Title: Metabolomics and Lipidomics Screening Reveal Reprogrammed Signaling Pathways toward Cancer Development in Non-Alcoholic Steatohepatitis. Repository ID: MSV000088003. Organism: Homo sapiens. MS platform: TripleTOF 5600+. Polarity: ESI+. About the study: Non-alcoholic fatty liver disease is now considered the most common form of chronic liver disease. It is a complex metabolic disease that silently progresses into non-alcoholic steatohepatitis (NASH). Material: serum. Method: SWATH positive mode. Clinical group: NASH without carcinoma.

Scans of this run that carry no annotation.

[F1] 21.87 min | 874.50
Peak m/z,abundance
603.536,475
796.523,627
854.518,506
855.540,457
856.545,507
857.513,434
866.576,915
870.608,999
871.578,841
872.560,697

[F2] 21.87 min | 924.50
Peak m/z,abundance
796.518,157
901.524,344
902.541,237
903.520,203
910.607,999
911.610,549
912.618,155
914.626,372
915.634,363
916.546,155

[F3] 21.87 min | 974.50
Peak m/z,abundance
479.324,179
505.335,228
525.362,184
953.572,208
954.630,999
955.654,671
956.675,258
957.640,215
958.671,330
959.659,270

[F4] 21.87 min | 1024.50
Peak m/z,abundance
559.388,221
796.537,303
797.533,213
1000.659,207
1002.701,435
1003.684,353
1013.661,214
1019.601,999
1020.598,458
1022.750,343

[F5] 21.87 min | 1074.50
Peak m/z,abundance
635.308,312
796.525,394
1051.658,380
1056.536,401
1063.632,674
1066.621,300
1066.718,512
1067.645,999
1068.668,426
1069.672,593

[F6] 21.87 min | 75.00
Peak m/z,abundance
53.001,165
53.040,82
55.053,53
58.872,42
59.048,999
60.049,136
61.028,115
65.038,73
69.042,69
70.065,43

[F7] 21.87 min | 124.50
Peak m/z,abundance
55.054,326
58.066,388
59.049,999
65.039,442
77.038,301
79.054,270
91.054,238
118.085,679
121.027,243
122.096,440

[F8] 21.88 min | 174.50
Peak m/z,abundance
55.054,178
79.052,228
91.052,227
93.065,164
105.069,189
107.083,222
121.098,170
149.021,400
158.095,195
158.152,999

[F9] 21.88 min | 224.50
Peak m/z,abundance
67.054,371
79.053,333
81.069,459
93.069,357
107.083,392
149.023,760
163.146,479
205.158,999
207.172,454
220.184,362

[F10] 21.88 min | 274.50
Peak m/z,abundance
67.053,70
81.068,121
95.084,108
109.100,62
133.100,62
135.116,69
149.023,999
150.026,91
245.227,99
263.236,151

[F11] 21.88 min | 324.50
Peak m/z,abundance
57.069,187
71.085,187
85.101,128
95.084,179
123.117,109
239.237,540
240.240,184
257.249,207
313.273,956
314.277,999

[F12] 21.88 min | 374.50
Peak m/z,abundance
149.023,119
315.276,62
333.290,47
353.266,999
354.271,421
355.273,87
356.240,51
369.241,352
370.247,100
371.241,48

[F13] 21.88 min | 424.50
Peak m/z,abundance
199.168,607
385.307,445
387.326,840
403.350,772
405.337,999
413.338,480
415.351,523
417.370,612
419.340,435
421.335,490

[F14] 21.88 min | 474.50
Peak m/z,abundance
395.349,517
413.341,369
417.370,999
419.353,383
431.353,603
435.379,351
449.361,554
463.342,449
465.358,367
467.373,441

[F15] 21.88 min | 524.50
Peak m/z,abundance
281.245,627
501.390,999
503.404,863
504.409,423
505.327,895
507.352,620
509.372,801
517.385,560
519.397,916
521.416,903

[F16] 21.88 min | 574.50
Peak m/z,abundance
521.420,265
551.369,777
552.375,385
553.385,378
557.364,633
559.388,999
560.393,387
561.413,903
562.419,354
563.424,268

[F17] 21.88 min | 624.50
Peak m/z,abundance
279.229,999
281.245,646
575.463,605
591.456,511
603.407,596
605.429,600
607.449,615
609.465,564
610.178,572
621.414,541

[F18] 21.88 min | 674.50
Peak m/z,abundance
353.268,762
650.445,355
651.460,999
652.469,482
653.462,447
659.410,231
661.411,335
663.438,518
664.449,296
665.430,358

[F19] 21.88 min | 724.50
Peak m/z,abundance
184.075,999
706.512,478
707.507,871
708.501,432
709.507,284
715.448,219
716.555,403
717.542,262
719.537,269
720.564,200

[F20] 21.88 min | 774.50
Peak m/z,abundance
184.072,323
737.452,140
738.457,73
758.567,999
759.571,677
760.580,483
761.585,207
762.588,73
766.570,71
770.523,86

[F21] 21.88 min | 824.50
Peak m/z,abundance
184.072,537
804.544,424
806.570,985
807.575,482
808.584,861
809.587,512
810.599,814
820.525,999
821.531,498
822.540,708

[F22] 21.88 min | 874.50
Peak m/z,abundance
603.533,540
796.527,542
851.545,552
854.492,720
856.558,606
866.582,880
867.581,683
870.614,754
871.597,766
872.548,999

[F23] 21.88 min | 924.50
Peak m/z,abundance
796.530,251
893.587,169
901.511,428
903.553,185
910.613,999
911.607,580
912.625,171
913.593,265
914.632,380
915.650,253

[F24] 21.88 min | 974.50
Peak m/z,abundance
505.337,283
547.313,215
951.573,283
952.682,205
954.632,999
955.646,935
956.652,457
958.661,557
959.700,279
961.628,259

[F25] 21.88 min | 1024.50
Peak m/z,abundance
575.380,281
577.384,233
1002.682,565
1003.619,273
1003.708,239
1007.645,216
1018.615,240
1019.592,999
1020.605,438
1021.591,262

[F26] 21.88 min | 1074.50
Peak m/z,abundance
577.380,188
796.531,226
797.527,291
1055.690,194
1063.634,570
1066.753,213
1067.646,999
1068.654,619
1069.653,411
1071.600,201

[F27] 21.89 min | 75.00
Peak m/z,abundance
51.024,44
52.028,49
53.002,234
53.039,51
55.054,47
59.049,999
60.049,92
61.028,115
65.038,42
69.044,70

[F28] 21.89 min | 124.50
Peak m/z,abundance
55.055,173
59.049,999
65.039,335
67.051,176
73.064,215
91.054,268
93.059,212
118.086,443
121.028,186
122.094,173

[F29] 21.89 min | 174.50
Peak m/z,abundance
79.055,204
91.054,202
93.068,202
107.084,311
125.098,137
135.109,135
149.022,390
158.094,209
158.153,999
170.094,137

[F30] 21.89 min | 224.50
Peak m/z,abundance
67.054,344
81.069,353
91.055,309
93.069,447
95.083,305
107.084,305
149.023,880
163.147,446
205.161,999
207.175,297

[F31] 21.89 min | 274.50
Peak m/z,abundance
57.069,74
67.053,100
81.069,140
95.084,129
109.100,67
149.023,999
150.026,146
245.226,91
256.298,71
263.237,136

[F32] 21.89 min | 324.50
Peak m/z,abundance
57.069,137
71.085,109
85.100,72
95.084,124
239.237,441
240.239,110
257.247,111
312.363,120
313.273,999
314.277,464

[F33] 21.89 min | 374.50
Peak m/z,abundance
149.022,120
315.276,54
353.265,999
354.271,381
355.270,73
361.309,57
363.301,61
369.240,296
370.243,93
371.237,52

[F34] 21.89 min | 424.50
Peak m/z,abundance
199.168,999
387.325,950
391.324,513
401.339,611
403.352,801
405.339,995
413.338,526
415.346,554
417.369,792
419.339,606

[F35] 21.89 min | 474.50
Peak m/z,abundance
377.341,389
395.351,597
417.372,999
419.354,393
431.353,595
435.382,386
449.362,545
463.346,527
465.357,450
467.375,434

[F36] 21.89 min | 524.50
Peak m/z,abundance
281.249,675
475.384,492
501.395,935
503.408,999
505.329,793
507.354,587
509.377,691
517.388,508
519.403,939
521.420,872

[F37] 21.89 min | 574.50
Peak m/z,abundance
519.402,325
521.419,423
551.369,797
552.378,376
553.384,368
557.364,606
559.387,999
560.396,452
561.409,990
563.424,318

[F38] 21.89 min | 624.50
Peak m/z,abundance
279.231,655
601.390,696
603.403,959
605.435,922
607.448,999
609.456,862
610.184,708
615.449,855
617.458,697
621.413,899

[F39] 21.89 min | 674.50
Peak m/z,abundance
353.266,746
650.447,249
651.459,999
652.461,415
653.468,443
657.415,206
661.419,329
663.439,488
664.444,290
665.435,322

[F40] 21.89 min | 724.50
Peak m/z,abundance
184.075,999
705.497,159
706.508,370
707.507,978
708.509,460
709.510,240
716.545,404
717.545,178
718.543,154
719.559,148

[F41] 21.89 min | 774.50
Peak m/z,abundance
184.072,332
185.077,84
737.452,136
758.567,999
759.572,680
760.578,490
761.587,213
762.582,63
766.567,58
770.520,71

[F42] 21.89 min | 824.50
Peak m/z,abundance
184.073,600
806.568,999
807.573,574
808.582,885
809.588,493
810.599,848
811.608,472
820.527,919
821.530,522
822.540,660

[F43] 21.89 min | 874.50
Peak m/z,abundance
603.526,471
796.526,702
850.560,544
851.553,529
858.566,481
866.575,999
867.592,636
870.595,833
871.581,747
872.546,718

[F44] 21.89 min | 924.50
Peak m/z,abundance
627.542,147
796.536,208
900.638,132
901.526,278
902.536,195
910.612,999
911.622,574
912.586,158
914.642,423
915.618,328

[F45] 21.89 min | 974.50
Peak m/z,abundance
533.354,301
952.649,344
954.630,969
955.636,999
956.638,285
957.633,352
958.683,305
959.649,458
964.607,285
972.619,318

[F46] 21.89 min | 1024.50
Peak m/z,abundance
577.392,380
1002.684,748
1003.688,584
1004.688,498
1007.554,387
1009.584,477
1019.575,999
1020.602,526
1021.598,482
1022.753,506

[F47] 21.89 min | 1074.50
Peak m/z,abundance
574.344,174
1055.647,317
1061.660,175
1063.618,474
1064.667,217
1065.618,224
1067.638,999
1068.650,306
1068.713,176
1069.656,258

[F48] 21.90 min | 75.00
Peak m/z,abundance
51.022,43
53.001,100
53.037,69
54.004,55
59.048,999
60.047,125
61.027,72
65.037,64
69.043,155
70.064,85

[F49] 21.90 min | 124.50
Peak m/z,abundance
58.064,252
59.047,999
65.038,554
73.064,308
77.038,387
79.053,243
91.054,327
118.085,656
121.029,212
122.093,212

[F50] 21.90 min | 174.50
Peak m/z,abundance
55.053,182
91.052,171
93.067,141
105.070,160
107.083,306
135.114,178
149.022,250
156.080,139
158.154,999
159.156,159

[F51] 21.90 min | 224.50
Peak m/z,abundance
67.054,253
79.054,220
93.070,273
95.086,248
119.086,231
121.101,255
149.024,591
163.149,330
205.159,999
207.173,277

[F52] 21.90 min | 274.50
Peak m/z,abundance
57.070,65
67.054,72
81.070,87
95.085,84
149.023,999
150.027,147
205.085,54
245.229,65
263.239,123
270.282,83

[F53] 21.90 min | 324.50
Peak m/z,abundance
57.069,135
71.084,136
85.100,81
95.084,125
239.236,436
240.238,117
257.245,118
312.361,114
313.271,999
314.276,504

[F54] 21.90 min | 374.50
Peak m/z,abundance
149.021,120
315.279,61
353.265,999
354.268,322
355.268,89
357.260,68
363.317,64
369.239,360
370.238,81
371.240,60

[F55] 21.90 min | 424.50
Peak m/z,abundance
181.159,469
199.169,930
387.325,809
401.334,496
403.344,819
405.336,999
415.335,492
417.367,788
419.338,511
421.339,552

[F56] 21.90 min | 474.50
Peak m/z,abundance
377.341,493
395.351,688
417.369,999
419.353,419
431.351,661
435.382,385
449.361,575
463.344,539
465.356,437
467.370,408

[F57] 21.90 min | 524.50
Peak m/z,abundance
281.246,477
501.390,999
503.404,813
505.325,739
507.347,549
509.373,625
517.384,508
519.400,792
521.416,752
522.419,434

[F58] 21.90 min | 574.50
Peak m/z,abundance
519.404,342
521.420,464
551.370,688
552.378,331
557.366,592
559.388,955
560.395,361
561.410,999
562.415,324
563.424,345

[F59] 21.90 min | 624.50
Peak m/z,abundance
279.233,646
603.407,861
605.429,999
607.449,894
609.462,728
611.410,834
615.455,751
617.453,852
619.471,654
621.417,826

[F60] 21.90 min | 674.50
Peak m/z,abundance
353.267,522
650.442,390
651.456,999
652.464,468
653.470,394
659.402,272
661.404,313
663.437,501
664.435,328
665.438,371

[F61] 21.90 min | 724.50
Peak m/z,abundance
184.074,999
701.426,245
706.516,308
707.506,878
708.511,325
709.503,225
715.454,302
716.550,333
717.550,228
720.553,223

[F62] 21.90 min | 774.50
Peak m/z,abundance
184.072,321
185.076,70
737.451,118
738.458,59
758.570,999
759.572,659
760.581,453
761.587,185
766.577,65
770.515,74

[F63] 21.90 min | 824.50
Peak m/z,abundance
184.072,573
806.567,999
807.574,514
808.587,906
809.587,472
810.602,758
811.614,442
820.529,848
821.535,519
822.545,554

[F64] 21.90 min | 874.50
Peak m/z,abundance
603.533,595
850.565,374
854.506,523
855.532,448
858.572,370
866.581,999
867.571,670
870.613,667
871.598,716
872.559,650

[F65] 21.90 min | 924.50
Peak m/z,abundance
627.534,168
796.523,167
901.510,507
902.514,265
903.534,277
910.607,999
911.615,585
914.638,661
915.659,227
916.596,184

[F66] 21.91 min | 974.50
Peak m/z,abundance
953.635,232
954.628,999
955.621,541
956.621,264
957.640,258
958.663,578
959.680,358
965.552,240
966.615,204
969.618,233

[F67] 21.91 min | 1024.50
Peak m/z,abundance
575.355,414
1002.669,929
1003.693,903
1005.636,381
1007.675,456
1008.654,672
1019.589,999
1020.596,848
1021.612,423
1022.753,500

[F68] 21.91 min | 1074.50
Peak m/z,abundance
615.336,332
796.526,385
1051.641,392
1060.683,445
1063.640,424
1065.659,415
1067.642,958
1068.667,999
1069.632,343
1070.677,424

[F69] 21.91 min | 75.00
Peak m/z,abundance
53.001,187
53.037,68
58.867,42
59.048,999
60.047,138
61.026,57
65.036,70
69.044,137
70.063,62
72.079,97

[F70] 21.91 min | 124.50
Peak m/z,abundance
58.066,325
59.050,999
65.040,359
73.066,280
77.039,276
93.055,242
108.081,309
118.088,485
121.030,211
122.096,303

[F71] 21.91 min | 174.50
Peak m/z,abundance
69.071,141
77.038,163
79.055,172
91.055,161
93.066,193
107.087,333
130.067,148
149.024,266
158.096,168
158.155,999

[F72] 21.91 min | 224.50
Peak m/z,abundance
67.053,387
81.070,356
93.069,611
95.085,399
107.084,314
121.100,330
131.085,291
149.023,704
163.148,455
205.160,999

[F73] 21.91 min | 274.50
Peak m/z,abundance
67.053,80
81.069,95
95.084,98
149.022,999
150.026,145
205.084,71
245.225,64
256.300,59
263.234,100
270.274,81

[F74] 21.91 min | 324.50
Peak m/z,abundance
57.069,179
71.084,162
85.100,114
95.084,148
239.235,500
240.237,114
257.246,137
312.360,115
313.271,999
314.276,706

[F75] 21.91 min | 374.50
Peak m/z,abundance
149.024,192
343.265,72
353.266,999
354.270,261
355.271,84
356.312,72
357.244,79
359.313,89
363.302,101
369.240,271

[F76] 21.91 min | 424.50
Peak m/z,abundance
199.169,705
387.326,999
401.338,506
403.348,778
405.339,999
411.323,417
413.339,459
417.363,699
419.339,539
421.335,574

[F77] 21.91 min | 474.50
Peak m/z,abundance
377.342,558
395.351,740
417.371,999
419.355,472
431.354,679
433.368,410
449.363,566
463.347,577
465.359,440
467.374,427

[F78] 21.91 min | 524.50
Peak m/z,abundance
501.394,999
503.409,720
505.329,733
507.351,492
509.374,559
515.372,383
517.388,514
519.403,776
521.420,870
522.424,379

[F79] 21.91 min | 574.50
Peak m/z,abundance
521.416,328
551.368,684
552.374,338
553.385,345
557.363,583
558.364,326
559.388,883
560.391,402
561.407,999
562.412,415

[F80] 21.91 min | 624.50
Peak m/z,abundance
601.391,754
603.405,931
605.428,966
607.446,737
609.464,664
611.445,626
615.451,727
617.460,601
619.475,772
621.414,999

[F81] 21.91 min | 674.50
Peak m/z,abundance
353.269,514
650.444,290
651.461,999
652.463,375
653.465,387
659.397,221
661.414,307
663.441,481
664.437,273
665.438,324

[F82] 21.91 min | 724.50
Peak m/z,abundance
184.074,999
705.479,213
706.516,421
707.509,653
708.502,340
709.487,304
715.454,242
716.543,330
717.547,255
719.516,288

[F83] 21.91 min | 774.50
Peak m/z,abundance
184.071,315
185.074,89
737.447,144
738.452,81
758.565,999
759.568,710
760.577,467
761.584,202
766.569,63
770.510,85

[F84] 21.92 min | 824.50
Peak m/z,abundance
184.073,626
806.566,999
807.571,565
808.585,965
809.585,567
810.598,919
811.610,507
820.525,953
821.528,559
822.539,731

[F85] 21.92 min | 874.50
Peak m/z,abundance
603.529,488
796.526,349
851.552,457
856.540,534
858.565,396
866.581,999
867.579,699
870.604,897
871.585,579
872.555,746

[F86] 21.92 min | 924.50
Peak m/z,abundance
901.523,479
902.531,343
903.520,231
910.609,999
911.603,714
912.629,280
914.651,346
915.627,310
916.643,215
921.512,223

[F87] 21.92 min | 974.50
Peak m/z,abundance
505.332,252
506.338,219
509.375,225
523.256,227
531.343,216
954.635,999
955.635,706
957.619,418
958.665,541
967.645,239

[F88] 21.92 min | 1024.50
Peak m/z,abundance
561.410,306
577.380,322
1001.606,265
1002.698,999
1003.695,287
1016.648,281
1018.608,310
1019.585,678
1020.597,361
1022.764,276

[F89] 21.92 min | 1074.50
Peak m/z,abundance
575.377,225
577.404,233
615.345,239
796.518,238
1057.614,304
1061.681,274
1063.619,234
1063.699,364
1067.659,999
1068.645,576

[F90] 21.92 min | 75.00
Peak m/z,abundance
51.022,57
53.002,213
53.039,104
55.054,49
59.050,999
60.046,109
61.029,145
65.037,57
69.044,71
70.066,72

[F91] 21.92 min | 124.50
Peak m/z,abundance
58.066,177
59.050,999
65.040,461
77.039,249
91.055,254
106.063,182
108.081,275
118.086,438
121.030,246
122.097,209

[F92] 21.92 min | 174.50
Peak m/z,abundance
73.064,165
79.056,214
91.055,243
107.088,156
135.109,200
149.023,378
149.097,161
158.100,196
158.154,999
163.039,190

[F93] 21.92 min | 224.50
Peak m/z,abundance
81.069,273
93.069,461
95.084,337
107.084,260
121.101,277
149.023,642
163.146,506
189.163,275
205.157,999
207.173,332

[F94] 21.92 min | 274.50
Peak m/z,abundance
67.054,73
81.070,98
95.084,111
149.023,999
150.028,130
205.084,60
245.227,57
256.300,63
263.236,62
270.278,67

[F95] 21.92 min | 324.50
Peak m/z,abundance
57.069,133
71.085,127
85.100,76
95.084,116
239.239,492
240.242,123
257.250,161
312.364,175
313.275,999
314.278,440

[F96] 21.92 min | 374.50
Peak m/z,abundance
149.025,164
353.269,999
354.274,321
355.075,75
355.271,80
356.239,58
361.308,92
363.313,99
369.241,269
370.244,69

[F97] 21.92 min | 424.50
Peak m/z,abundance
199.170,650
387.329,999
389.343,569
401.339,542
403.355,774
405.343,916
411.329,504
417.371,738
419.349,627
421.337,490

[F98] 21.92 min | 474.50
Peak m/z,abundance
377.344,594
395.355,713
417.375,999
419.357,429
431.358,659
433.370,418
449.366,539
463.348,580
465.363,461
467.377,502

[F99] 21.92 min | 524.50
Peak m/z,abundance
281.249,441
501.397,999
503.409,839
505.333,756
507.352,552
509.379,524
517.390,499
519.405,858
521.421,952
522.426,440

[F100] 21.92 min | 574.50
Peak m/z,abundance
519.409,359
521.424,591
539.435,296
551.374,665
553.387,300
557.368,475
559.395,899
560.398,395
561.416,999
562.420,367
